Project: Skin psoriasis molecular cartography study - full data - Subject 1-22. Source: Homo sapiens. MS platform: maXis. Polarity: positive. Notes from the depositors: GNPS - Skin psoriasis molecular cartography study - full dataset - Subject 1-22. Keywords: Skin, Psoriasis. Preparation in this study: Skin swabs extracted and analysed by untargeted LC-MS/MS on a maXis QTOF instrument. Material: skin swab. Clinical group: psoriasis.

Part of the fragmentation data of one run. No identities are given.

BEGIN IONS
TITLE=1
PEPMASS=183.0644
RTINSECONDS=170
183.063 999
159.972 475
156.073 262
155.073 636
154.029 84
140.047 224
124.048 175
123.045 171
113.964 269
97.969 168
95.049 335
END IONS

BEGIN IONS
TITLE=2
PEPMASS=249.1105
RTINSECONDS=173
245.033 533
238.032 488
231.114 932
231.008 388
216.985 588
216.085 444
204.079 999
201.226 222
182.060 488
159.085 377
END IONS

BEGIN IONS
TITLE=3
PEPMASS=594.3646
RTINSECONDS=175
594.362 595
591.176 146
578.337 161
577.343 999
393.119 137
393.081 97
369.180 108
354.934 102
339.160 113
325.139 122
242.027 117
240.098 126
239.145 201
221.141 128
195.121 117
189.109 157
176.880 113
87.049 106
END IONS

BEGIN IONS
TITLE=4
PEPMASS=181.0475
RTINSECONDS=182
181.048 999
171.062 187
167.992 28
159.972 85
157.973 70
146.041 33
124.993 100
END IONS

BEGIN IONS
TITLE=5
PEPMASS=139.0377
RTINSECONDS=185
139.037 999
133.020 231
END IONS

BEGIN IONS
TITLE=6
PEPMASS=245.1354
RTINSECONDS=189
245.138 999
230.146 186
227.130 139
222.975 106
209.117 177
207.129 101
187.048 158
171.097 216
98.975 126
END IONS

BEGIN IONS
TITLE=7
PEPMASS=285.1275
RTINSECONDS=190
261.010 864
258.746 208
237.111 343
185.073 677
177.009 999
174.990 562
173.127 427
END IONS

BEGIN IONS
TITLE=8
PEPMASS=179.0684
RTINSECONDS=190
179.070 999
171.060 79
161.062 208
148.046 99
146.033 79
103.099 91
END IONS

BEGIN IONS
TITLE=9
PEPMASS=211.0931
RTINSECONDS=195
211.092 999
209.085 156
201.076 23
197.017 73
193.081 77
192.070 54
178.817 54
178.059 191
171.094 23
167.103 118
151.044 96
150.060 89
131.174 23
111.047 104
END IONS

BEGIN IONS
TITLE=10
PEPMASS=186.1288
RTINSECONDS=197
186.130 999
182.127 171
181.949 158
181.126 408
177.019 177
167.103 189
164.113 277
163.116 953
145.108 180
123.116 262
116.003 204
111.112 143
75.025 37
END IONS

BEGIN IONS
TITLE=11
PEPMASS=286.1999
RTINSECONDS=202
286.198 999
269.236 73
264.993 66
249.142 88
237.194 92
228.132 88
225.086 77
220.184 26
181.078 130
169.021 68
END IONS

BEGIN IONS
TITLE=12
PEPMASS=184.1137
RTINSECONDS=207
184.114 999
179.111 309
170.856 89
163.111 222
161.100 927
159.969 225
159.094 27
145.107 132
131.972 99
121.100 117
95.016 111
END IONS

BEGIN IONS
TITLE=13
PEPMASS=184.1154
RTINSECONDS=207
184.115 999
181.106 189
179.111 435
177.982 104
163.114 353
161.099 982
142.952 63
141.951 93
98.982 110
97.967 134
95.017 194
90.945 170
85.065 148
END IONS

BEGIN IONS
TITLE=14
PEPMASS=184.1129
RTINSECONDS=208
184.114 999
181.119 63
181.010 31
180.090 88
179.111 141
165.085 36
162.098 82
161.098 380
159.963 66
159.000 26
132.972 48
121.072 70
114.966 62
97.041 26
95.017 61
93.037 70
77.004 74
END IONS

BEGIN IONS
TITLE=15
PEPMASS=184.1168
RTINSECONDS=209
179.109 549
165.091 283
162.104 254
161.099 999
160.968 299
159.970 422
123.046 262
109.068 283
95.054 192
95.018 156
81.071 266
END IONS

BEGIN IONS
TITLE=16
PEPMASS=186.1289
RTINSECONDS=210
186.129 744
181.956 107
181.127 358
180.110 87
170.073 105
163.117 999
162.009 80
158.043 56
148.976 94
144.066 172
143.087 154
125.094 221
84.961 134
END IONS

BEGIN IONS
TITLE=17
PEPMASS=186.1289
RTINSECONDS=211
186.130 999
182.224 68
181.923 49
181.126 422
164.125 142
163.115 870
162.094 80
162.004 77
157.124 86
131.969 62
128.097 75
99.967 117
93.039 70
85.103 73
END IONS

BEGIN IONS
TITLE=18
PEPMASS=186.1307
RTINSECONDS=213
186.128 999
182.020 63
181.129 436
169.051 111
166.063 17
164.117 69
163.115 741
146.956 56
145.109 188
143.089 58
138.993 105
129.158 31
105.936 116
102.969 78
95.049 31
END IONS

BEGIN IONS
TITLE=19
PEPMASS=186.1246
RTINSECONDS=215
186.129 471
182.117 25
181.125 316
164.114 149
163.936 74
163.114 999
162.005 56
161.094 57
160.087 79
146.105 92
145.102 186
144.917 65
127.091 111
100.935 76
97.994 48
95.015 76
83.088 75
END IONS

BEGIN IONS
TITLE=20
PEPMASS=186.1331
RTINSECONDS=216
186.130 748
182.121 48
181.123 332
177.016 101
167.103 57
164.115 339
163.113 999
163.002 64
162.104 61
146.961 70
145.106 112
140.071 77
128.090 75
127.090 88
114.974 74
END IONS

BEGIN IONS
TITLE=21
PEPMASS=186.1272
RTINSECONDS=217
182.119 77
181.124 999
163.939 88
163.114 879
162.101 81
146.106 107
145.104 308
128.946 116
127.093 49
123.829 24
95.018 107
89.041 190
END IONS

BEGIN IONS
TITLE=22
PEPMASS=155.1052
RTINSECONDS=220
155.104 999
138.106 163
137.092 163
110.104 244
109.101 170
99.040 177
95.088 507
END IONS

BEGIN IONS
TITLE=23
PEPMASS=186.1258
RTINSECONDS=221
186.129 999
181.123 282
169.120 39
169.085 28
167.110 35
164.116 80
163.115 460
157.983 50
146.963 59
145.103 84
134.088 22
128.090 89
127.097 115
97.103 64
END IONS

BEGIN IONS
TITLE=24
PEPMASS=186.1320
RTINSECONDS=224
186.130 999
181.981 59
181.125 314
167.107 48
167.062 60
164.115 113
163.112 722
159.086 32
145.103 108
137.134 83
129.056 73
123.082 50
118.965 47
107.087 61
107.049 72
END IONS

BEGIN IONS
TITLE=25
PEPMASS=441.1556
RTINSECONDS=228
441.152 999
439.271 152
403.255 60
402.836 52
345.103 94
339.276 75
338.927 67
325.134 63
318.107 71
302.180 101
295.142 58
287.123 67
276.160 87
271.090 77
269.077 58
246.052 83
235.092 72
235.069 66
END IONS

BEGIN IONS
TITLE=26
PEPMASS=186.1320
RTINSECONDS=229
186.131 999
182.127 51
181.951 99
181.123 432
180.016 57
169.089 86
167.110 80
166.117 54
164.113 64
163.115 696
145.103 302
143.087 75
122.069 49
105.035 59
99.061 49
95.084 62
95.017 90
79.018 55
END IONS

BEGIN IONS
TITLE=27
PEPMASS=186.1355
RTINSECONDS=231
182.119 54
181.127 455
164.114 310
163.114 999
149.197 45
145.104 408
129.095 105
127.097 288
117.035 123
101.037 107
99.065 100
END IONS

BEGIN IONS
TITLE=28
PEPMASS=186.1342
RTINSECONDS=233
181.972 62
181.948 62
181.124 828
181.073 77
170.051 106
169.087 61
164.117 206
163.114 999
162.006 82
161.095 93
145.101 163
127.096 109
124.093 69
107.052 63
99.063 64
93.035 80
79.022 99
75.024 80
END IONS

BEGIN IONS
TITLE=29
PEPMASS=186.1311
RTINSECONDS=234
186.131 656
182.131 41
181.952 59
181.124 488
176.967 41
176.069 56
164.115 82
163.957 20
163.147 19
163.114 999
151.149 41
146.966 39
145.097 103
127.093 114
115.050 40
99.060 53
93.041 48
79.024 58
END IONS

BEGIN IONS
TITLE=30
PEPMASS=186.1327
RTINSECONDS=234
186.130 676
182.123 27
181.126 285
167.104 47
164.114 152
163.113 999
145.103 152
143.078 37
127.099 39
120.982 56
75.027 34
END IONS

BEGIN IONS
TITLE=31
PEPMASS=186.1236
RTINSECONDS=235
182.124 40
181.124 428
167.107 24
166.121 58
165.109 74
164.116 165
163.963 56
163.113 999
161.998 49
155.128 81
146.110 61
145.105 77
127.091 180
90.042 30
83.090 51
79.023 52
END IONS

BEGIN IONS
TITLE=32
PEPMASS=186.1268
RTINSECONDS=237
186.130 404
182.121 43
181.124 384
164.120 155
163.113 999
162.101 34
145.102 162
143.996 22
139.988 24
127.100 34
121.067 16
107.086 35
99.969 32
97.047 32
95.017 27
93.038 29
END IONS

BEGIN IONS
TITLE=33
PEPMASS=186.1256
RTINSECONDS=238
182.081 65
181.942 71
181.125 583
181.009 61
164.114 279
163.115 999
145.100 47
143.996 102
139.068 44
130.096 67
127.096 44
121.070 34
112.110 48
95.082 88
93.032 109
85.063 65
END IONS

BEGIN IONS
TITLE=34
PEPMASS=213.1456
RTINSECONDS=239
213.144 999
206.836 47
197.018 106
115.071 122
END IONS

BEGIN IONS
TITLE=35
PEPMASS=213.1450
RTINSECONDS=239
213.148 999
192.964 132
185.090 130
149.057 122
143.991 140
99.041 102
82.993 51
END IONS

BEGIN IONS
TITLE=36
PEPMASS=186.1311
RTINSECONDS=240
186.131 792
183.124 40
182.133 30
181.122 356
164.114 158
163.113 999
160.990 14
146.955 14
145.103 82
127.092 157
121.069 58
106.921 14
99.062 71
79.021 34
END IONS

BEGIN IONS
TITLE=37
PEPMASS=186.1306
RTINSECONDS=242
186.131 903
182.124 68
181.126 445
166.108 35
165.116 46
164.116 118
163.113 999
159.113 28
145.106 117
135.081 48
128.948 26
127.091 51
124.080 28
121.074 22
111.082 43
99.065 40
94.040 44
79.020 39
END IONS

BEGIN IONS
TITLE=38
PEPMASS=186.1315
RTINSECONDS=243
186.130 777
183.119 25
181.124 255
168.069 29
167.995 23
164.117 113
163.115 999
162.066 25
145.105 205
142.122 27
135.086 35
121.071 35
111.051 31
107.051 63
99.060 102
97.988 29
93.035 29
89.044 34
END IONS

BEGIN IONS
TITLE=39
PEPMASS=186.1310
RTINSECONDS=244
186.129 632
183.127 30
182.134 23
181.944 18
181.125 362
181.100 23
167.143 63
165.117 17
164.113 78
163.114 999
145.098 41
143.086 31
127.093 102
116.970 24
108.056 25
99.063 54
95.018 25
89.040 15
END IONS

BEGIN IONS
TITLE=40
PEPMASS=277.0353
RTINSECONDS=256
277.038 867
262.020 306
260.134 269
245.026 184
236.052 311
234.134 627
233.130 933
218.109 160
213.935 221
191.083 504
190.073 170
185.049 231
178.097 189
160.972 999
158.976 155
156.084 198
105.069 66
END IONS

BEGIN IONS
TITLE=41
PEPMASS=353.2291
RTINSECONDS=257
353.227 999
351.228 59
349.415 30
337.204 37
337.164 61
335.216 68
335.174 22
331.188 76
315.189 35
315.045 27
296.164 58
288.870 63
269.938 61
241.155 50
229.933 67
158.978 83
99.040 27
86.099 105
END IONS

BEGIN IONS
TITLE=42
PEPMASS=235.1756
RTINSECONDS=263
230.001 508
217.142 231
200.027 118
187.036 295
175.112 313
173.023 160
155.002 272
125.099 343
86.095 999
END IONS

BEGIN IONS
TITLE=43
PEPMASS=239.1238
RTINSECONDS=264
239.123 999
103.053 288
END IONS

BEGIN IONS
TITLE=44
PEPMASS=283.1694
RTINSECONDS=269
283.166 999
267.118 88
266.208 105
260.964 29
251.115 94
245.142 159
244.160 42
190.128 67
189.124 235
164.913 75
107.049 630
END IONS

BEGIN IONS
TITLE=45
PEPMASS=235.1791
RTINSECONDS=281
235.183 999
207.954 111
195.107 82
192.947 92
125.028 92
106.070 125
86.093 193
79.094 35
END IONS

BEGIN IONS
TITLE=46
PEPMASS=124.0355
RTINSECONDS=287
119.446 999
END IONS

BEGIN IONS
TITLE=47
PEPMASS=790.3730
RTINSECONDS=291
410.168 13
409.161 228
407.197 18
406.207 13
405.208 107
404.207 455
403.244 15
389.185 34
388.183 250
387.179 999
269.133 19
268.125 36
267.121 120
265.106 12
129.056 36
121.066 38
105.069 167
93.068 12
END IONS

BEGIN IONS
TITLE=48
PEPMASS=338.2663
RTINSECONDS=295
338.264 999
336.232 178
319.955 32
319.281 46
296.973 135
287.130 92
263.157 113
249.159 124
191.073 180
163.107 57
END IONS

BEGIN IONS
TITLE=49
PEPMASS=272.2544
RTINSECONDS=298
272.256 667
255.247 168
254.247 999
237.245 32
236.238 102
224.234 102
138.145 43
104.071 47
END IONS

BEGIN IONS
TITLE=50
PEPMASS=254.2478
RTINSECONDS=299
254.245 999
247.031 105
238.214 71
238.028 105
237.223 125
237.146 57
236.233 139
235.164 109
231.055 86
224.242 121
194.197 182
161.000 143
120.049 191
98.976 137
96.080 118
END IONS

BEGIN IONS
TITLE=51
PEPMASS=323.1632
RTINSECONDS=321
323.167 999
321.172 195
318.226 120
318.202 170
283.204 340
268.159 260
259.179 440
259.059 170
253.197 65
248.013 275
227.105 390
211.115 100
194.035 240
192.099 300
191.003 200
151.065 320
107.050 265
END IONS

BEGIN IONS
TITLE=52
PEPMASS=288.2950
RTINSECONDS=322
288.292 999
271.291 195
270.276 617
269.222 76
252.189 119
185.050 97
162.071 188
153.083 151
152.197 72
126.104 335
106.089 159
END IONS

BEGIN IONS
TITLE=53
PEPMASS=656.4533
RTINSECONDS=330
402.235 46
383.264 50
379.151 37
361.043 42
302.298 44
301.293 248
300.287 903
284.295 39
283.284 372
282.278 999
265.266 37
263.184 53
252.263 91
237.109 61
234.178 36
211.201 90
211.037 42
148.163 33
END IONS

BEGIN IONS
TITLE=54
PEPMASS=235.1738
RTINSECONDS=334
199.981 385
192.924 193
179.063 328
125.033 321
86.099 999
END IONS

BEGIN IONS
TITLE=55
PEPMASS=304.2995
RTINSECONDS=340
302.309 999
301.316 70
289.166 74
285.300 285
284.315 134
284.289 257
268.301 56
219.046 122
213.247 108
212.243 165
160.998 86
125.064 143
95.089 120
91.052 36
END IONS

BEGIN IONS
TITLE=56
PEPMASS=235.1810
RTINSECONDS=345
235.177 999
194.987 62
86.096 390
END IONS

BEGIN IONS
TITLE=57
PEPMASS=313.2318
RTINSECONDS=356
313.234 999
311.146 141
311.018 78
279.231 99
271.157 141
269.121 189
254.145 104
253.980 129
252.115 148
243.096 148
211.134 150
189.041 85
85.103 157
END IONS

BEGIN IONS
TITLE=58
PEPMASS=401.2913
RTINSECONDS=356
401.286 999
399.359 56
399.326 48
399.216 76
383.307 52
365.319 70
350.168 82
343.237 70
340.244 61
321.035 57
306.973 48
297.295 91
296.298 171
292.043 87
289.248 67
283.258 62
197.114 62
107.089 51
END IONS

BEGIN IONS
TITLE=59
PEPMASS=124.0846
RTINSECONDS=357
124.085 999
106.028 66
102.969 86
END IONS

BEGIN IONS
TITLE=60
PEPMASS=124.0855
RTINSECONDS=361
124.088 999
97.075 115
END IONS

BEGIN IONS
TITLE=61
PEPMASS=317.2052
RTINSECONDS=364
315.203 753
301.214 840
283.214 709
278.056 304
248.073 391
245.082 999
242.105 709
239.241 724
213.106 637
197.053 565
185.124 811
147.082 739
141.099 290
97.056 753
END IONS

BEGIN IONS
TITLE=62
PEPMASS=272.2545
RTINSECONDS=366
272.255 999
270.319 87
255.233 148
254.251 227
199.975 153
147.119 110
97.066 144
85.064 102
END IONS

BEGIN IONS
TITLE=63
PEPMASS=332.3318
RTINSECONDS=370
332.328 999
330.333 57
330.189 88
312.323 25
293.167 31
279.225 52
275.118 30
273.068 48
256.909 43
241.251 60
240.259 30
225.254 72
212.913 39
175.092 31
125.095 18
91.061 11
END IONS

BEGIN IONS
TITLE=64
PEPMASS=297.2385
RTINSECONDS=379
297.243 316
295.202 116
281.243 121
280.239 283
279.231 999
277.220 119
261.223 94
257.251 125
237.220 83
182.165 140
161.136 121
155.104 116
147.116 145
137.130 123
123.113 134
99.082 130
95.083 165
93.073 158
END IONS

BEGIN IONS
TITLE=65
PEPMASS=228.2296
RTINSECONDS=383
228.230 999
226.215 83
159.008 110
139.111 104
129.054 81
END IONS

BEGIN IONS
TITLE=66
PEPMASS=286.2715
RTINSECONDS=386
286.268 999
284.314 166
271.228 96
269.235 45
267.248 79
243.050 107
213.095 102
117.089 83
105.069 139
END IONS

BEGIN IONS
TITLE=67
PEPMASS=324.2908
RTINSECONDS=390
308.359 500
307.210 906
306.266 671
306.102 406
300.044 656
285.283 827
281.236 718
277.139 999
264.163 781
256.229 484
186.217 812
147.119 921
114.004 172
END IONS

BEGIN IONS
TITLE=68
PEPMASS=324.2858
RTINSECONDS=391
324.288 999
322.249 150
308.216 34
307.260 47
307.217 134
305.243 65
285.279 109
264.731 65
264.270 83
262.727 79
240.964 77
240.200 130
238.153 39
198.147 71
184.203 99
163.146 168
149.096 132
127.167 28
END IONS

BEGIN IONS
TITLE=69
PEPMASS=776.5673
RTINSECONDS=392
776.571 999
759.548 114
717.373 86
693.989 226
626.095 94
575.341 73
573.361 73
521.199 86
511.363 97
437.260 82
426.288 88
409.184 75
265.191 90
214.148 81
177.114 189
133.086 296
127.075 101
89.061 83
END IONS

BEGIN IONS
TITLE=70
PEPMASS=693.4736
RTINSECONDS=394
693.477 999
691.403 18
690.533 16
667.417 16
649.052 21
533.304 21
519.305 17
515.379 15
459.195 18
449.248 16
379.205 16
371.944 16
293.132 18
265.031 17
249.103 22
221.144 20
205.153 27
195.022 22
END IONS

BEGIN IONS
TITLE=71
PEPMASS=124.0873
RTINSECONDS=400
124.086 999
124.035 321
123.093 92
123.061 51
END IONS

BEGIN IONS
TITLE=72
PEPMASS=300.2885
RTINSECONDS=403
300.286 999
298.343 224
298.247 51
295.058 63
284.270 65
283.265 245
282.248 26
281.260 55
263.237 30
245.217 231
231.057 48
189.163 21
181.157 87
165.124 60
159.115 55
151.113 97
111.076 90
97.097 51
END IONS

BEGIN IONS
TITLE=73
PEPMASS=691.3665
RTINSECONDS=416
691.365 999
674.402 36
611.471 49
572.423 53
571.416 149
549.307 29
367.246 50
366.153 35
347.258 35
345.059 32
331.234 33
269.170 35
265.094 60
242.102 30
221.130 32
205.061 41
134.091 39
111.084 35
END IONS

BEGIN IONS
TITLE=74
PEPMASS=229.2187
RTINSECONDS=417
172.079 641
145.122 521
101.062 717
89.058 999
END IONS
